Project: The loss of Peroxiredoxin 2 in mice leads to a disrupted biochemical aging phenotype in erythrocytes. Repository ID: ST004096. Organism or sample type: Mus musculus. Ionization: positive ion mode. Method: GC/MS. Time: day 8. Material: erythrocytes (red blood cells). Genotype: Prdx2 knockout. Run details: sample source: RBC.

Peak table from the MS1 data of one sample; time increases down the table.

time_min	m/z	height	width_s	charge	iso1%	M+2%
14.05	146.5	1.1e5	2	-	-	-
14.05	192.2	9.4e4	1	-	-	-
14.05	279.4	7.0e4	2	-	-	-
14.05	280.4	6.4e4	3	-	-	-
14.06	177.2	6.4e4	1	-	-	-
14.07	221.1	1.6e5	1	-	-	-
14.07	429.1	9.4e4	1	-	-	-
14.07	131.1	7.3e4	1	-	-	-
14.07	269.1	6.1e4	2	-	-	-
14.07	117.2	6.0e4	3	-	-	-
14.08	355.3	7.2e4	2	-	-	-
14.08	117.0	6.9e4	3	-	-	-
14.08	93.1	6.3e4	4	-	-	-
14.09	146.1	6.2e4	3	-	-	-
14.09	355.0	1.1e5	2	-	-	-
14.10	132.4	7.7e4	2	-	-	-
14.10	283.1	1.4e5	3	-	-	-
14.11	299.2	1.0e5	4	-	-	-
14.12	280.6	9.4e4	2	-	-	-
14.12	415.9	7.2e4	1	-	-	-
14.13	119.2	8.5e4	2	-	-	-
14.14	298.7	6.1e4	2	-	-	-
14.14	72.3	1.8e5	2	-	-	-
14.14	146.6	1.5e5	3	-	-	-
14.14	205.8	1.2e5	2	-	-	-
14.14	145.9	7.9e4	2	-	-	-
14.15	206.3	1.9e5	3	-	-	-
14.15	266.1	8.5e4	1	-	-	-
14.15	71.2	7.9e4	5	-	-	-
14.15	192.1	7.0e4	2	-	-	-
14.16	340.3	9.6e4	4	-	-	-
14.16	177.1	6.4e4	3	-	-	-
14.16	128.9	6.0e4	2	-	-	-
14.16	95.7	1.0e5	2	-	-	-
14.17	267.0	1.8e5	1	-	-	-
14.17	253.1	7.0e4	1	-	-	-
14.18	325.0	1.2e5	5	-	-	-
14.18	117.2	6.1e4	3	-	-	-
14.18	355.0	1.1e5	4	-	-	-
14.18	72.1	1.1e5	2	-	-	-
14.18	145.0	6.4e4	2	-	-	-
14.19	146.3	9.3e4	1	-	-	-
14.19	119.0	8.8e4	4	-	-	-
14.19	326.0	6.1e4	2	-	-	-
14.19	429.0	1.1e5	2	-	-	-
14.19	69.0	7.0e4	2	-	-	-
14.19	129.1	6.1e4	2	-	-	-
14.20	177.1	9.2e4	3	-	-	-
14.20	328.0	7.5e4	2	-	-	-
14.21	192.1	9.4e4	3	-	-	-
14.21	204.8	8.8e4	2	-	-	-
14.21	342.2	1.3e5	2	-	-	-
14.21	96.7	5.9e4	2	-	-	-
14.22	206.3	2.4e5	2	-	-	-
14.22	135.3	8.9e4	2	-	-	-
14.22	430.3	6.1e4	3	-	-	-
14.23	204.2	7.7e4	2	-	-	-
14.23	131.0	6.7e4	5	-	-	-
14.24	326.8	9.0e4	1	-	-	-
14.24	103.1	7.8e4	1	-	-	-
14.24	176.8	7.0e4	2	-	-	-
14.24	282.2	1.7e5	4	-	-	-
14.24	149.1	1.1e5	1	-	-	-
14.25	205.3	9.9e4	2	-	-	-
14.25	356.0	7.1e4	2	-	-	-
14.25	415.2	5.9e4	1	-	-	-
14.25	340.7	1.7e5	2	-	-	-
14.25	132.7	1.1e5	3	-	-	-
14.25	269.0	6.5e4	1	-	-	-
14.25	221.1	1.2e5	4	-	-	-
14.26	146.7	1.6e5	2	-	-	-
14.26	265.0	1.2e5	3	-	-	-
14.26	315.2	5.9e4	2	-	-	-
14.27	94.6	6.8e4	2	-	-	-
14.27	72.3	1.6e5	3	-	-	-
14.27	249.0	8.6e4	6	-	-	-
14.27	203.2	7.4e4	1	-	-	-
14.28	251.1	9.7e4	1	-	-	-
14.28	194.2	8.8e4	1	-	-	-
14.29	201.3	7.9e4	2	-	-	-
14.29	117.1	7.2e4	3	-	-	-
14.29	326.1	7.1e4	1	-	-	-
14.29	95.0	5.9e4	3	-	-	-
14.29	204.8	9.5e4	3	-	-	-
14.30	206.2	1.9e5	2	-	-	-
14.30	265.3	7.6e4	2	-	-	-
14.30	401.0	7.0e4	1	-	-	-
14.30	253.2	7.6e4	1	-	-	-
14.30	299.1	1.1e5	7	-	-	-
14.31	148.1	1.2e5	3	-	-	-
14.31	132.5	6.7e4	2	-	-	-
14.32	146.2	7.0e4	5	-	-	-
14.33	77.0	7.8e4	2	-	-	-
14.33	295.1	7.0e4	1	-	-	-
14.34	206.1	1.5e5	2	-	-	-
14.34	221.4	6.1e4	1	-	-	-
14.34	251.2	6.7e4	2	-	-	-
14.35	356.2	6.7e4	2	-	-	-
14.35	205.7	1.3e5	4	-	-	-
14.35	177.0	9.7e4	1	-	-	-
14.35	283.3	9.4e4	3	-	-	-
14.35	79.1	6.0e4	1	-	-	-
14.36	190.2	8.7e4	1	-	-	-
14.37	415.5	7.0e4	1	-	-	-
14.37	145.2	5.9e4	2	-	-	-
14.37	131.1	7.3e4	5	-	-	-
14.37	69.2	6.2e4	2	-	-	-
14.37	221.1	1.6e5	4	-	-	-
14.37	55.1	7.7e4	3	-	-	-
14.37	401.2	6.3e4	1	1	27	-
14.38	280.6	1.5e5	2	-	-	-
14.38	95.8	1.4e5	2	-	-	-
14.38	133.5	6.9e4	2	-	-	-
14.39	57.1	6.3e4	2	-	-	-
14.40	72.3	1.8e5	3	-	-	-
14.40	96.9	8.8e4	3	-	-	-
14.40	179.2	6.2e4	2	-	-	-
14.41	204.0	7.6e4	2	-	-	-
14.41	280.1	7.5e4	2	-	-	-
14.41	344.3	6.5e4	1	-	-	-
14.41	205.9	1.7e5	3	-	-	-
14.41	429.2	1.2e5	9	-	-	-
14.41	95.3	7.9e4	2	-	-	-
14.41	58.1	6.9e4	1	-	-	-
14.41	324.7	6.8e4	1	-	-	-
14.42	210.1	6.9e4	2	-	-	-
14.42	119.0	1.1e5	1	-	-	-
14.42	197.2	6.9e4	2	-	-	-
14.42	431.2	6.8e4	1	1	27	-
14.43	135.2	9.3e4	4	-	-	-
14.43	265.4	6.7e4	2	-	-	-
14.43	71.3	6.5e4	2	-	-	-
14.44	265.1	1.0e5	7	-	-	-
14.44	205.1	7.6e4	2	-	-	-
14.44	340.6	1.1e5	2	-	-	-
14.44	72.0	8.1e4	3	-	-	-
14.44	163.0	6.8e4	2	-	-	-
14.44	176.6	8.1e4	2	-	-	-
14.44	430.2	7.0e4	6	-	-	-
14.44	95.2	6.1e4	2	-	-	-
14.45	280.3	1.3e5	2	-	-	-
14.45	299.1	1.1e5	5	-	-	-
14.45	76.2	6.2e4	2	-	-	-
14.46	59.1	7.2e4	7	-	-	-
14.46	179.0	6.1e4	3	-	-	-
14.46	146.3	1.1e5	4	-	-	-
14.46	222.2	5.9e4	2	-	-	-
14.47	205.4	1.4e5	5	-	-	-
14.47	146.0	6.5e4	2	-	-	-
14.47	279.3	6.2e4	4	-	-	-
14.47	117.0	6.0e4	4	-	-	-
14.47	134.9	7.5e4	3	-	-	-
14.47	264.8	9.0e4	1	-	-	-
14.47	251.1	6.4e4	1	-	-	-
14.48	204.7	1.3e5	4	-	-	-
14.48	190.6	1.1e5	2	-	-	-
14.48	355.0	1.2e5	6	-	-	-
14.49	177.1	1.0e5	2	-	-	-
14.49	415.2	7.5e4	3	-	-	-
14.49	117.2	7.5e4	2	-	-	-
14.49	324.4	6.9e4	2	-	-	-
14.49	325.4	1.2e5	2	-	-	-
14.50	340.3	1.2e5	1	-	-	-
14.50	89.1	6.2e4	3	-	-	-
14.50	204.3	6.0e4	2	-	-	-
14.51	280.2	1.2e5	2	-	-	-
14.51	220.7	7.0e4	2	-	-	-
14.51	131.1	6.5e4	6	-	-	-
14.51	401.0	7.7e4	1	-	-	-
14.51	339.3	6.7e4	1	-	-	-
14.52	149.1	1.0e5	3	-	-	-
14.52	326.1	7.5e4	3	-	-	-
14.52	356.3	6.2e4	7	-	-	-
14.52	342.1	1.7e5	7	-	-	-
14.52	328.2	6.4e4	2	-	-	-
14.53	193.3	1.6e5	2	-	-	-
14.53	190.6	1.2e5	5	-	-	-
14.54	94.9	6.3e4	2	-	-	-
14.54	190.3	1.1e5	1	-	-	-
14.54	77.1	7.0e4	2	-	-	-
14.55	87.2	6.4e4	1	-	-	-
14.55	358.6	6.1e4	2	-	-	-
14.55	205.2	1.5e5	2	-	-	-
14.56	72.2	1.2e5	2	-	-	-
14.56	415.0	8.0e4	4	-	-	-
14.56	76.9	6.4e4	5	-	-	-
14.56	177.2	8.6e4	1	-	-	-
14.56	251.1	9.4e4	2	-	-	-
14.57	204.8	1.5e5	4	-	-	-
14.57	299.1	9.6e4	4	-	-	-
14.57	117.2	6.4e4	2	-	-	-
14.57	430.1	6.4e4	2	-	-	-
14.59	280.3	1.2e5	2	-	-	-
14.59	324.9	9.5e4	2	-	-	-
14.59	326.4	6.5e4	2	-	-	-
14.59	55.2	6.2e4	2	-	-	-
14.59	428.7	9.2e4	6	-	-	-
14.60	95.2	7.3e4	3	-	-	-
14.60	177.2	1.2e5	4	-	-	-
14.60	340.3	1.0e5	3	-	-	-
